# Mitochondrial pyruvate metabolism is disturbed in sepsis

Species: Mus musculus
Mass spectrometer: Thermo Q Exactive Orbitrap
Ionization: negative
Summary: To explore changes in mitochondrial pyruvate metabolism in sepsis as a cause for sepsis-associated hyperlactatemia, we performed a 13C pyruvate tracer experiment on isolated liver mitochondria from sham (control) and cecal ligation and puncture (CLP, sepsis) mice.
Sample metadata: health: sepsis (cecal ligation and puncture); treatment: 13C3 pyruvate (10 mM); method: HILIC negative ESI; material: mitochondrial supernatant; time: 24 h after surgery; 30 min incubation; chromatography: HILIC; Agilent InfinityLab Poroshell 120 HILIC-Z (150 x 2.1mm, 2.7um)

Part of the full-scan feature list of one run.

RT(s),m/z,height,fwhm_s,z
1301,257.150,4.1e5,42,-
1301,173.082,3.5e6,24,1
1301,298.128,8.0e5,35,1
1301,386.253,3.4e5,43,-
1302,128.108,2.1e6,22,-
1302,153.056,1.9e6,101,-
1302,172.106,5.3e5,37,-
1303,330.190,6.9e5,30,-
1303,422.202,4.5e5,17,-
1305,268.227,3.6e5,29,-
1306,171.103,5.6e6,38,-
1306,184.098,4.6e6,21,-
1307,216.123,1.3e6,19,1
1307,242.103,8.8e5,67,-
1307,464.104,7.6e5,44,-
1307,294.131,3.9e5,15,-
1308,147.030,5.7e5,12,-
1309,441.296,5.4e5,15,1
1310,192.139,1.6e6,28,1
1310,317.206,5.8e5,28,-
1310,185.101,4.5e5,19,-
1313,388.269,3.9e5,26,-
1313,241.108,3.6e5,17,-
1314,274.165,1.9e6,32,-
1314,264.136,9.1e5,28,-
1314,316.175,4.6e5,86,-
1316,342.226,4.7e5,31,-
1318,250.119,4.9e5,24,-
1319,280.154,9.4e5,35,1
1319,211.097,5.9e5,35,-
1319,337.284,4.8e5,85,-
1319,240.069,4.1e5,16,-
1319,255.072,3.7e5,65,-
1319,186.085,3.1e5,40,-
1319,194.118,7.6e5,21,-
1327,232.155,3.4e5,28,-
1328,272.186,5.9e6,25,-
1328,215.184,3.4e5,262,-
1328,285.225,7.8e5,28,-
1330,273.189,9.3e5,22,-
1330,273.181,6.6e5,26,-
1330,213.169,3.9e5,28,-
1330,284.222,4.7e6,27,-
1330,159.122,6.3e5,57,-
1330,231.106,4.7e5,18,-
1330,314.232,3.7e5,21,-
1331,236.092,4.3e5,24,-
1332,158.119,6.7e6,109,-
1332,230.103,4.3e6,20,-
1332,302.260,5.7e5,23,-
1332,529.422,3.1e5,23,-
1333,199.097,9.0e5,62,-
1333,269.121,4.9e5,53,-
1334,325.248,6.3e5,34,-
1335,171.150,3.1e5,23,-
1335,510.329,5.0e5,18,-
1335,256.191,3.0e5,70,-
1336,185.082,3.1e6,49,-
1336,154.124,8.6e5,24,-
1336,268.118,3.5e6,55,-
1336,198.113,2.5e6,59,1
1336,168.139,2.2e6,16,-
1336,125.061,1.9e6,53,1
1336,201.124,1.6e6,18,-
1337,286.237,2.4e6,32,-
1337,231.171,5.8e5,21,-
1339,227.176,1.5e6,29,-
1340,224.129,5.2e6,53,1
1340,174.113,1.3e6,31,-
1340,196.061,4.5e6,15,1
1340,287.241,4.2e5,27,-
1342,401.337,3.8e5,31,-
1343,241.127,7.5e5,32,-
1343,192.103,3.8e5,101,-
1345,255.134,7.8e5,16,-
1345,212.979,6.5e5,13,-
1346,240.123,5.5e6,61,-
1346,142.087,4.3e6,28,1
1346,226.108,1.9e6,54,-
1346,168.989,1.4e6,12,-
1346,147.030,8.2e5,49,-
1346,169.050,4.4e5,8,-
1347,155.108,4.6e5,40,-
1348,237.160,1.1e6,20,-
1348,214.127,3.5e5,18,-
1350,314.268,8.1e5,17,-
1351,254.085,8.3e5,23,-
1352,213.124,3.1e6,17,-
1352,274.201,1.4e6,39,-
1352,283.117,1.3e6,17,-
1352,283.165,5.9e5,20,-
1352,330.227,3.1e5,25,-
1353,346.160,3.2e5,17,-
1354,266.139,1.6e6,23,-
1354,311.196,3.0e5,42,-
1354,319.141,4.1e5,18,-
1354,314.123,3.2e5,50,-
1355,230.139,1.5e6,24,-
1355,169.050,3.8e5,9,-
1356,255.171,4.7e5,42,-
1356,246.134,7.4e5,24,-
1356,385.305,3.5e5,29,-
1357,269.186,3.9e5,39,-
1358,239.139,6.0e5,27,-
1358,201.077,1.0e6,26,-
1359,270.243,6.7e6,29,1
1359,352.156,1.4e6,107,-
1359,212.137,9.2e5,25,-
1359,224.165,7.2e5,29,-
1359,281.222,3.8e5,108,-
1360,238.071,3.0e5,17,-
1361,356.206,8.5e5,25,-
1361,147.030,7.0e5,110,-
1361,271.056,6.7e5,13,-
1361,299.160,3.6e5,20,-
1363,185.129,1.4e6,21,-
1364,260.149,7.4e6,17,1
1364,169.050,4.2e5,52,-
1366,264.123,1.5e6,20,-
1366,280.112,5.9e5,16,-
1366,149.061,3.2e5,21,-
1368,278.115,1.8e6,17,1
1369,184.106,3.5e5,14,-
1370,139.113,6.7e5,14,-
1370,501.281,5.5e5,13,-
1371,127.076,5.0e6,25,1
1371,183.102,3.3e6,15,-
1371,230.175,1.6e6,25,1
1371,178.087,1.2e6,22,-
1371,302.159,1.0e6,26,1
1371,229.107,3.0e5,61,-
1371,115.076,2.1e6,18,-
1371,129.092,1.6e6,49,-
1371,343.258,8.0e5,18,1
1371,358.058,6.4e5,15,-
1371,86.061,4.4e5,39,-
1371,357.237,4.0e5,25,-
1372,284.185,3.3e6,18,1
1372,330.154,8.1e5,20,-
1372,517.276,3.3e5,10,-
1373,113.061,2.7e6,25,1
1373,85.029,2.1e6,101,-
1373,292.154,3.0e5,35,-
1374,215.148,2.4e6,16,-
1375,254.103,1.3e6,38,1
1376,194.155,3.1e5,62,-
1376,327.263,2.3e6,17,-
1377,312.144,5.0e5,111,-
1377,73.029,4.5e6,3,-
1377,211.080,1.3e6,14,-
1377,230.128,4.5e5,17,-
1377,228.117,3.8e5,8,-
1378,156.139,2.0e6,16,-
1378,438.197,4.3e5,15,-
1378,212.123,3.8e5,6,-
1378,230.130,3.4e5,13,-
1379,471.270,8.8e5,14,1
1380,169.087,2.9e6,15,1
1380,125.097,9.0e5,25,-
1380,237.124,6.6e5,15,-
1380,328.267,4.4e5,16,-
1380,455.275,1.6e6,16,1
1380,422.202,1.6e6,13,-
1380,441.296,1.2e6,13,-
1380,293.222,4.1e5,17,-
1380,487.265,3.6e5,14,-
1380,353.242,3.3e5,16,-
1380,308.116,3.1e5,10,-
1381,328.047,8.3e5,14,-
1381,73.029,6.9e6,11,1
1382,188.093,2.4e6,35,-
1382,425.264,1.8e6,10,1
1382,294.131,1.1e6,14,-
1382,441.259,6.9e5,11,-
1382,288.144,3.7e5,56,-
1382,442.299,3.3e5,11,-
1383,285.181,1.7e6,32,-
1383,457.291,4.2e5,13,-
1383,100.926,3.5e5,153,-
1383,511.339,7.5e5,17,-
1383,498.317,5.8e5,12,-
1383,401.228,3.7e5,10,-
1383,248.165,3.6e5,41,-
1383,315.227,3.1e5,25,-
1384,527.333,3.7e5,21,-
1384,310.237,3.8e5,18,-
1384,525.318,3.7e5,30,-
1385,509.323,4.4e5,23,-
1386,461.262,5.9e5,7,-
1386,499.302,4.1e5,21,-
1386,401.264,3.5e5,18,-
1386,483.270,3.5e5,16,-
1387,439.280,4.5e6,11,1
1387,469.291,2.6e6,11,1
1387,455.311,2.1e6,14,-
1387,226.180,7.2e5,17,-
1387,239.147,6.3e5,76,-
1387,415.243,4.7e5,14,-
1387,212.124,3.4e5,11,-
1387,523.339,3.2e5,20,-
1387,310.125,3.2e5,17,-
1387,436.317,3.1e5,10,-
1387,228.148,2.1e6,15,1
1387,227.142,1.7e6,15,-
1387,99.009,9.3e5,16,-
1387,226.135,6.2e5,7,-
1387,465.296,4.7e5,14,-
1387,171.122,3.9e5,47,-
1387,482.295,3.9e5,14,-
1387,336.147,3.6e5,17,-
1387,311.121,3.2e5,14,-
1387,252.087,3.2e5,21,-
1388,322.131,1.5e6,16,-
1388,169.123,6.8e5,26,-
1388,493.327,6.0e5,20,-
1388,483.307,3.9e5,22,-
1388,450.234,3.4e5,17,-
1388,308.146,2.0e6,18,-
1388,475.278,1.1e6,11,1
1388,512.333,6.7e5,12,-
1388,467.276,6.0e5,16,-
1388,456.315,5.8e5,14,-
1388,471.307,4.7e5,14,-
1388,555.329,4.2e5,14,-
1388,485.286,4.0e5,21,-
1388,385.269,4.0e5,21,-
1388,326.068,3.4e5,17,-
1388,117.925,3.2e5,87,-
1389,453.296,8.9e6,13,1
1389,238.144,3.7e6,79,-
1389,436.218,3.4e6,18,1
1389,481.291,1.2e6,14,-
1389,262.120,5.8e5,18,-
1389,513.318,4.1e5,25,-
1389,388.196,4.0e5,28,-
1389,334.177,3.4e5,77,-
1389,267.170,3.1e5,22,-
1389,209.105,1.1e6,30,-
1389,241.107,5.9e5,49,-
1389,299.185,3.8e5,15,-
1389,201.132,3.2e5,28,-
1389,173.118,3.2e5,25,-
1390,280.154,3.6e5,6,-
1391,497.322,5.4e5,14,-
1391,386.253,3.8e5,24,-
1391,328.247,9.8e5,24,-
1391,309.150,3.9e5,16,-
1392,223.145,5.5e6,19,-
1392,226.139,2.7e6,14,-
1392,286.128,8.6e5,110,-
1392,165.056,5.7e5,17,-
1392,271.246,1.0e6,19,-
1392,220.134,7.3e5,30,-
1392,450.296,6.5e5,14,-
1392,508.347,5.7e5,16,-
1392,172.134,5.2e5,20,-
1392,254.132,3.0e5,12,-
1393,525.354,1.1e6,18,1
1393,580.433,6.4e5,11,1
1393,194.082,5.0e5,129,-
1393,244.985,3.2e5,9,-
1394,284.102,4.2e5,48,-
1395,353.279,8.4e6,19,1
1395,270.243,6.1e6,20,-
1395,507.344,2.0e6,16,-
1395,201.113,1.9e6,22,-
1395,354.063,1.2e6,13,-
1395,539.333,5.2e5,18,-
1395,225.100,7.3e5,15,-
1395,271.165,5.0e5,33,-
1396,224.148,7.5e5,18,-
1396,226.150,1.5e6,9,-
1396,226.154,5.2e5,20,-
1396,195.102,3.2e5,105,-
1397,226.152,6.7e5,11,-
1397,225.160,3.4e5,77,-
1397,102.932,3.1e5,241,-
1397,256.146,3.0e5,14,-
1398,99.009,8.3e5,6,-
1398,325.175,8.0e5,19,-
1399,372.201,1.0e6,20,1
1399,164.084,3.2e5,19,-
1399,244.118,1.6e6,24,-
1399,315.118,8.3e5,15,-
1399,226.139,8.2e5,6,-
1399,313.183,3.6e5,62,-
1400,282.133,3.9e6,17,1
1400,262.180,9.1e5,26,-
1400,179.108,3.6e5,32,-
1402,100.077,4.4e5,74,-
1403,271.154,9.8e5,24,-
1403,301.212,1.5e6,24,-
1404,300.144,1.1e6,42,-
1404,210.113,6.2e6,15,-
1404,180.103,2.4e6,17,1
1405,314.196,2.5e6,21,-
1405,224.092,1.4e6,14,-
1405,241.191,9.5e5,35,-
1405,99.009,8.0e5,4,-
1405,342.154,3.5e5,112,-
1406,299.168,3.1e5,36,-
1407,283.103,2.2e6,126,-
1407,211.117,7.0e5,16,-
1407,258.170,1.1e6,34,-
1407,198.088,7.6e5,13,-
1407,338.268,3.9e5,16,-
1407,348.156,3.4e5,25,-
1408,315.199,4.1e5,21,-
1408,282.206,1.3e6,37,-
1409,244.154,5.0e6,22,1
1409,223.082,1.2e6,129,-
1409,185.118,8.2e5,25,-
1410,298.164,1.7e6,67,-
1410,314.159,1.3e6,59,-
1410,99.009,8.3e5,9,-
1411,139.076,5.4e6,20,1
1411,379.295,1.1e6,21,1
1412,251.115,8.7e5,16,-
1412,166.051,3.1e5,51,-
1412,343.258,2.6e6,32,-
1413,137.061,3.6e5,46,-
1414,342.226,9.8e5,52,-
1414,221.129,4.1e5,18,-
1414,344.261,4.7e5,29,-
1415,400.325,1.1e6,31,-
1415,429.296,3.2e5,13,-
1415,226.150,4.4e5,10,-
1416,215.128,4.4e6,16,1
1417,207.122,4.1e5,20,-
1417,356.169,3.6e5,85,-
1417,329.206,5.7e5,22,-
1418,313.248,3.9e5,35,-
1418,332.162,4.9e5,21,-
1419,196.098,2.1e6,31,-
1419,283.238,8.4e5,32,-
1420,206.118,3.1e6,19,-
1420,127.113,1.8e6,16,-
1420,99.009,8.4e5,3,-
1420,273.181,3.8e5,31,-
1420,169.050,3.6e5,53,-
1420,323.196,3.5e5,48,-
1420,345.274,3.1e5,40,-
1420,265.131,3.1e5,20,-
1422,212.165,9.2e6,25,1
1422,264.136,4.2e5,29,-
1422,271.129,3.4e5,17,-
1422,181.123,4.7e5,36,-
1423,295.201,7.6e5,28,-
1423,283.165,3.5e5,61,-
1423,238.108,1.0e6,25,-
1423,316.167,7.9e5,21,-
1425,343.185,6.9e5,17,-
1425,344.169,4.4e5,69,-
1425,358.185,3.2e5,63,-
1426,412.325,3.0e5,15,-
1427,168.139,1.3e6,27,-
1427,154.124,3.2e5,53,-
1428,220.097,2.2e6,14,1
1428,355.222,4.8e5,26,-
1429,357.274,3.4e5,53,-
1429,252.087,6.3e5,15,-
1430,264.123,1.5e6,21,-
1430,274.129,1.3e6,28,-
1430,271.137,9.4e5,18,-
1430,208.097,7.6e5,35,-
1430,411.321,1.1e6,18,-
1431,209.067,4.1e6,137,-
1431,253.155,3.3e6,27,1
1431,207.150,3.1e6,28,-
1431,184.098,2.4e6,19,1
1431,123.081,1.5e6,17,-
1431,224.165,1.5e6,35,-
1431,276.136,5.1e5,12,-
1431,343.222,3.8e5,22,-
1431,219.102,3.1e5,15,-
1431,270.134,6.6e6,16,-
1431,375.277,5.0e5,26,-
1431,467.312,4.2e5,12,-
1431,211.097,3.4e5,18,-
1432,229.144,6.7e5,45,-
1432,510.328,3.3e5,11,-
1433,213.113,7.5e6,13,1
1433,339.299,1.2e6,30,-
1433,169.123,1.1e6,18,-
1433,208.153,4.1e5,28,-
1433,327.227,4.1e5,37,-
1433,322.164,3.7e5,30,-
1433,399.321,4.5e6,31,-
1433,261.152,7.4e5,14,-
1433,285.253,7.2e5,17,-
1434,192.139,9.0e5,36,-
1435,260.149,5.9e6,14,-
1435,313.212,2.9e6,21,1
1436,359.253,3.7e5,54,-
1437,242.175,8.7e6,19,1
1437,222.149,2.8e6,24,-
1437,327.263,1.1e6,22,-
1437,287.196,9.0e5,21,-
1437,99.009,8.6e5,5,-
1437,299.232,6.6e5,25,-
